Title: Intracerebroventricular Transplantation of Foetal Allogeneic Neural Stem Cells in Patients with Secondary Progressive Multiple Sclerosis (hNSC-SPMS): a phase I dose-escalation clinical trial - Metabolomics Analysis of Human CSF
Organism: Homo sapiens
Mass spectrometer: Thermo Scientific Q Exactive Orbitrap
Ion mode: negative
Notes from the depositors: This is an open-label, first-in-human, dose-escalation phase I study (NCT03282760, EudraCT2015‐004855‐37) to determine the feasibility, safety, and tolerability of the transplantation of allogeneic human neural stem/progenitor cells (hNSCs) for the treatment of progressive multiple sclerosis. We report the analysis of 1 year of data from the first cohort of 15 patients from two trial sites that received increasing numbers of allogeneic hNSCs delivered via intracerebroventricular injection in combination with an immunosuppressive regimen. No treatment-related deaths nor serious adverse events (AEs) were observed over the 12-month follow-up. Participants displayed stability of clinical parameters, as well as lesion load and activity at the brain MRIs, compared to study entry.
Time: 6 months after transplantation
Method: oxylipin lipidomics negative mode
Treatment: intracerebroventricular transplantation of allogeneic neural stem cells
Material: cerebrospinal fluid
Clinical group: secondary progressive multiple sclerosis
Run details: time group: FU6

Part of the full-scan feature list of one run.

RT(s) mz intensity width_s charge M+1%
346 414.9974 4.0e4 3 - -
346 232.9242 3.1e4 2 - -
346 688.1496 2.8e4 2 - -
346 702.0744 2.6e4 3 - -
346 741.1927 2.2e4 1 - -
347 696.1469 2.9e5 3 1 64
347 165.2604 2.5e5 2 - -
347 164.8179 1.9e5 1 - -
347 710.1657 1.5e5 2 1 47
347 519.8345 1.1e5 2 - -
347 463.0956 9.2e4 2 - -
347 703.1410 8.6e4 2 - -
347 681.1515 8.1e4 3 - -
347 415.0921 7.9e4 1 - -
347 164.8206 6.5e4 3 - -
347 239.4443 6.2e4 2 - -
347 573.1091 5.3e4 3 - -
347 739.1913 4.9e4 2 - -
347 150.9877 4.5e4 5 - -
347 301.0056 4.3e4 3 - -
347 222.6794 4.3e4 3 - -
347 774.2057 3.9e4 2 - -
347 343.0526 3.3e4 1 - -
347 159.0401 3.3e4 3 - -
347 453.0372 3.3e4 2 - -
347 680.1543 3.3e4 2 - -
347 270.1461 2.9e4 2 - -
347 141.0294 2.5e4 3 - -
347 705.1406 2.5e4 1 - -
347 224.0313 2.8e5 2 - -
347 719.1494 2.6e5 2 1 59
347 210.0659 1.1e5 5 - -
347 137.0263 7.4e4 4 - -
347 317.0713 7.3e4 3 - -
347 211.0457 6.2e4 4 - -
347 746.1688 6.1e4 2 1 62
347 238.6728 5.1e4 3 - -
347 642.1075 1.7e5 5 1 65
347 167.0192 7.0e4 4 - -
347 169.0336 4.0e4 4 - -
347 754.1912 3.1e4 2 - -
347 317.0799 2.7e4 2 - -
347 107.0350 1.9e4 3 - -
348 732.0673 2.6e5 5 - -
348 490.9962 1.5e5 5 1 44
348 734.0955 1.5e5 2 1 72
348 756.1147 7.4e4 2 - -
348 758.1141 5.2e4 2 - -
348 677.0943 4.3e4 4 - -
348 755.1322 3.6e4 2 - -
348 770.1318 3.1e4 2 - -
348 433.0114 2.7e4 6 - -
348 323.2204 2.6e4 2 - -
348 432.0328 2.2e4 2 - -
348 255.2328 2.3e5 2 1 15
348 447.0642 1.2e5 4 1 34
348 403.3063 6.7e4 2 - -
349 357.0139 1.2e5 4 1 25
349 283.2642 5.6e4 2 - -
349 281.2486 4.6e4 2 - -
349 193.0352 2.0e4 3 - -
349 685.1517 1.2e5 3 1 67
349 723.1247 6.2e4 2 - -
349 722.1276 5.4e4 1 - -
349 667.1415 1.7e5 2 1 51
349 283.0859 7.8e4 5 - -
349 721.1258 6.6e4 2 - -
349 243.0531 4.4e4 5 - -
349 731.1212 4.1e4 1 - -
349 449.0607 2.4e4 2 - -
350 797.1267 1.7e5 2 1 60
350 793.1694 1.6e5 2 1 66
350 715.1258 1.4e5 3 - -
350 761.1506 1.4e5 2 1 70
350 716.1267 1.0e5 2 - -
350 579.0701 2.2e5 3 1 47
350 625.1485 2.1e5 2 1 45
350 581.1049 6.9e4 2 - -
350 656.0678 6.0e4 3 1 67
350 657.1585 1.9e5 19 1 42
350 655.0669 8.6e4 4 - -
350 565.0163 4.5e4 6 - -
350 206.9963 3.8e4 4 - -
351 115.0136 2.1e4 3 - -
351 147.0382 2.1e4 3 - -
352 713.0551 3.9e4 4 - -
352 179.0453 2.3e4 4 - -
352 171.0303 3.0e4 5 - -
352 217.0978 2.6e4 2 - -
352 223.3758 5.2e4 3 - -
352 151.0614 2.9e4 5 - -
353 779.1161 1.4e5 3 1 69
353 283.2642 1.3e5 2 - -
353 369.3009 3.6e4 3 - -
353 259.1200 2.4e4 3 - -
353 719.1494 1.8e5 4 1 57
353 752.1945 9.9e4 2 1 63
353 766.2092 5.4e4 1 - -
353 773.2064 4.3e4 4 1 77
353 768.1892 3.9e4 2 - -
353 417.0716 2.8e4 2 - -
353 579.1614 2.5e4 3 - -
353 212.0572 2.2e4 5 - -
354 653.0868 3.0e5 5 1 55
354 567.0884 2.6e5 3 1 46
354 563.1294 6.5e4 2 - -
354 570.0866 4.2e4 2 - -
354 224.1400 2.0e4 3 - -
354 182.0351 2.6e4 5 - -
354 126.0184 2.6e4 16 - -
354 134.0110 2.4e4 2 - -
354 142.0691 2.2e4 6 - -
354 229.0728 1.9e4 2 - -
355 140.0454 2.0e4 3 - -
355 667.1417 1.0e5 3 1 65
355 727.1097 3.5e4 6 1 74
355 659.1575 3.2e4 20 - -
355 108.0077 2.0e4 2 - -
355 594.6321 3.5e4 2 - -
355 223.3754 2.7e4 10 - -
355 149.0538 2.5e4 6 - -
355 205.0611 2.1e4 2 - -
356 449.3124 3.9e4 5 - -
356 174.0412 2.2e4 9 - -
357 285.0651 2.3e4 10 - -
357 115.9194 2.8e4 18 - -
357 219.0771 2.3e4 5 - -
357 200.0459 2.1e4 4 - -
357 272.1504 2.0e4 3 - -
358 491.3593 4.9e4 5 - -
358 563.4681 3.4e4 2 - -
358 127.0389 2.0e4 7 - -
358 208.0973 2.3e4 4 - -
359 781.5475 4.6e4 2 - -
359 795.5636 4.3e4 3 1 55
359 769.5476 3.2e4 3 - -
359 326.1880 2.1e4 3 - -
360 210.1130 2.3e4 7 - -
361 216.0887 2.2e4 5 - -
361 497.0927 3.0e4 35 - -
361 202.1078 2.2e4 7 - -
361 120.0271 2.3e4 9 - -
362 224.1286 2.1e4 9 - -
362 205.0612 2.0e4 4 - -
362 283.0859 2.1e4 5 - -
363 186.0414 2.5e4 10 - -
363 194.0465 2.0e4 7 - -
364 176.0709 2.2e4 14 - -
364 225.1603 2.0e4 9 - -
364 228.0776 1.9e4 3 - -
364 168.0194 1.9e4 2 - -
364 115.0136 2.7e4 15 - -
364 170.1177 2.5e4 41 - -
364 164.8181 2.3e4 4 - -
365 143.0477 2.4e4 12 - -
365 224.1036 2.2e4 9 - -
365 187.0505 2.2e4 12 - -
366 184.0873 2.4e4 6 - -
366 219.0771 2.3e4 6 - -
366 233.1292 2.1e4 10 - -
367 119.0432 2.2e4 8 - -
367 212.1034 1.9e4 3 - -
367 141.0296 2.1e4 5 - -
368 171.1017 2.4e4 4 - -
368 214.0617 2.2e4 14 - -
368 248.1040 2.1e4 6 - -
368 202.0730 2.1e4 4 - -
368 226.0982 2.0e4 3 - -
368 127.0389 2.0e4 3 - -
369 618.4774 5.0e4 5 - -
369 191.0567 2.4e4 20 - -
369 117.0081 2.1e4 3 - -
369 196.0720 2.3e4 17 - -
370 272.1506 2.4e4 11 - -
370 256.1301 2.2e4 8 - -
370 294.1460 3.2e4 31 - -
370 212.1036 2.2e4 3 - -
370 231.1134 2.1e4 8 - -
370 265.1557 2.5e4 17 - -
370 619.4810 2.1e4 2 - -
371 211.0729 2.3e4 13 - -
371 200.0460 2.3e4 10 - -
371 235.1448 2.0e4 7 - -
371 114.0741 2.1e4 8 - -
371 140.0579 1.9e4 3 - -
372 159.0406 2.1e4 3 - -
372 160.0616 2.0e4 9 - -
373 202.1078 2.2e4 7 - -
373 189.0853 2.1e4 3 - -
373 220.0723 2.4e4 6 - -
373 134.0110 2.3e4 19 - -
373 160.0699 2.0e4 9 - -
373 141.0546 1.9e4 2 - -
373 233.1291 2.1e4 9 - -
373 155.0896 2.0e4 2 - -
374 229.0728 2.5e4 34 - -
375 151.0613 2.8e4 25 - -
375 224.1034 2.2e4 4 - -
375 201.1027 2.2e4 11 - -
375 222.0780 2.1e4 5 - -
375 196.0510 2.2e4 14 - -
375 132.0321 2.1e4 10 - -
375 223.1197 2.8e4 47 - -
376 205.0613 2.2e4 9 - -
376 114.0084 2.8e4 35 - -
376 176.0709 2.7e4 37 - -
377 225.1603 2.7e4 6 - -
377 228.0775 2.6e4 37 - -
377 115.9194 2.0e4 5 - -
378 263.1514 2.6e4 13 - -
378 235.1447 2.0e4 4 - -
378 155.0896 2.7e4 6 - -
378 161.0539 2.5e4 7 - -
378 127.0389 2.0e4 2 - -
379 231.1134 2.2e4 7 - -
380 171.0430 2.4e4 5 - -
380 596.1217 2.1e4 5 - -
380 186.0414 2.2e4 8 - -
380 220.0722 1.9e4 4 - -
380 198.0415 2.4e4 26 - -
381 122.0109 2.5e4 37 - -
382 174.0412 2.1e4 13 - -
382 159.0191 2.7e4 38 - -
382 120.0078 2.2e4 3 - -
382 211.0729 2.4e4 10 - -
383 205.0612 2.3e4 3 - -
384 145.0585 2.4e4 20 - -
384 161.0538 2.2e4 7 - -
384 214.1085 2.6e4 15 - -
384 257.1043 2.5e4 22 - -
384 115.9194 2.5e4 5 - -
384 119.0431 2.5e4 26 - -
384 278.1510 2.0e4 7 - -
384 172.0382 2.5e4 25 - -
384 214.0616 2.1e4 6 - -
384 224.1035 2.1e4 9 - -
385 248.1040 2.4e4 15 - -
385 215.0821 2.3e4 15 - -
385 258.1247 2.0e4 4 - -
386 189.0411 2.1e4 3 - -
386 265.1479 2.2e4 2 - -
386 160.0615 2.2e4 7 - -
386 174.1028 2.0e4 3 - -
387 136.0756 2.2e4 8 - -
387 201.0663 2.7e4 14 - -
387 265.1558 2.2e4 7 - -
387 205.0613 2.1e4 4 - -
387 233.0928 2.1e4 2 - -
388 117.0081 2.5e4 7 - -
388 187.9411 2.3e4 10 - -
388 127.0389 2.2e4 11 - -
388 151.0614 2.4e4 10 - -
388 160.0390 2.1e4 5 - -
388 213.1240 2.1e4 2 - -
389 215.0569 2.2e4 4 - -
389 211.0983 2.0e4 3 - -
389 225.1603 2.1e4 4 - -
389 253.1093 2.0e4 6 - -
390 312.1723 1.9e4 3 - -
390 220.0723 2.4e4 9 - -
390 128.0116 2.3e4 8 - -
391 218.1044 1.9e4 5 - -
391 180.0560 3.0e4 49 - -
391 191.0567 2.4e4 19 - -
391 161.0539 2.3e4 7 - -
392 248.1040 2.4e4 23 - -
392 214.1086 2.3e4 5 - -
392 120.0078 2.2e4 7 - -
392 253.1194 2.6e4 16 - -
392 202.1078 2.3e4 6 - -
392 231.1135 2.3e4 12 - -
392 258.1249 2.0e4 4 - -
393 191.1010 2.1e4 3 - -
393 242.0934 1.9e4 5 - -
393 233.1292 2.0e4 4 - -
394 136.0756 2.0e4 3 - -
394 148.0585 2.5e4 23 - -
394 159.0397 2.4e4 4 - -
395 197.0573 2.1e4 4 - -
395 215.0569 2.3e4 5 - -
396 189.0852 2.1e4 15 - -
396 215.0822 2.0e4 4 - -
397 126.0185 2.1e4 3 - -
397 214.0616 2.4e4 7 - -
397 142.0148 2.2e4 4 - -
397 431.1235 2.0e4 4 - -
398 146.0463 2.0e4 2 - -
398 294.1461 2.6e4 3 - -
398 208.0974 2.5e4 25 - -
398 271.1202 2.4e4 6 - -
398 186.0414 2.1e4 4 - -
398 155.0897 2.4e4 11 - -
398 205.0613 2.1e4 10 - -
398 201.1027 2.0e4 2 - -
398 112.0754 2.0e4 2 - -
399 219.0771 2.4e4 49 - -
399 162.0188 2.1e4 2 - -
399 202.1078 2.0e4 4 - -
399 225.1604 1.9e4 2 - -
400 242.0552 2.2e4 3 - -
400 159.0406 2.0e4 4 - -
401 411.1580 2.1e4 3 - -
401 177.0409 1.9e4 5 - -
402 160.0389 1.9e4 4 - -
402 171.0431 2.6e4 5 - -
402 242.0934 2.3e4 5 - -
402 229.0728 2.3e4 10 - -
402 172.0698 2.0e4 2 - -
402 117.0081 2.0e4 13 - -
402 222.0780 2.4e4 26 - -
402 159.0191 2.3e4 7 - -
403 115.0136 2.6e4 28 - -
403 166.0693 2.1e4 3 - -
403 209.0827 2.7e4 47 - -
403 172.0382 2.3e4 22 - -
403 226.0982 2.3e4 42 - -
404 145.0586 2.6e4 18 - -
404 161.0538 2.1e4 17 - -
404 120.0079 2.2e4 7 - -
405 186.0414 2.2e4 4 - -
405 242.0552 2.1e4 2 - -
405 497.0926 2.0e4 5 - -
406 411.1581 2.2e4 2 - -
406 213.1240 2.4e4 12 - -
406 253.1194 2.3e4 10 - -
406 256.1302 2.2e4 3 - -
406 162.0188 2.1e4 2 - -
406 108.0078 2.1e4 6 - -
406 224.1036 2.1e4 13 - -
407 215.0822 2.2e4 14 - -
407 141.0547 2.0e4 4 - -
407 114.0741 1.9e4 5 - -
407 155.0896 2.0e4 3 - -
408 142.0148 2.2e4 7 - -
408 170.1178 2.1e4 5 - -
408 225.0886 2.0e4 17 - -
408 200.0460 2.6e4 43 - -
409 171.0430 2.3e4 3 - -
410 196.0721 2.5e4 6 - -
410 204.0966 1.9e4 4 - -
410 132.0321 2.2e4 8 - -
410 202.1079 2.1e4 7 - -
411 189.0851 2.2e4 4 - -
411 108.0078 2.1e4 4 - -
411 174.1028 1.9e4 4 - -
411 146.0461 2.4e4 5 - -
412 128.0116 2.3e4 7 - -
412 142.0148 2.2e4 3 - -
412 213.1240 1.9e4 2 - -
413 168.0194 2.0e4 4 - -
415 155.0896 2.3e4 5 - -
415 141.0297 2.1e4 3 - -
416 224.1036 2.0e4 3 - -
416 226.1193 2.7e4 57 - -
416 211.0983 2.1e4 5 - -
416 171.0431 2.0e4 4 - -
417 193.0514 2.0e4 4 - -
417 108.0078 2.0e4 3 - -
418 258.1248 2.1e4 2 - -
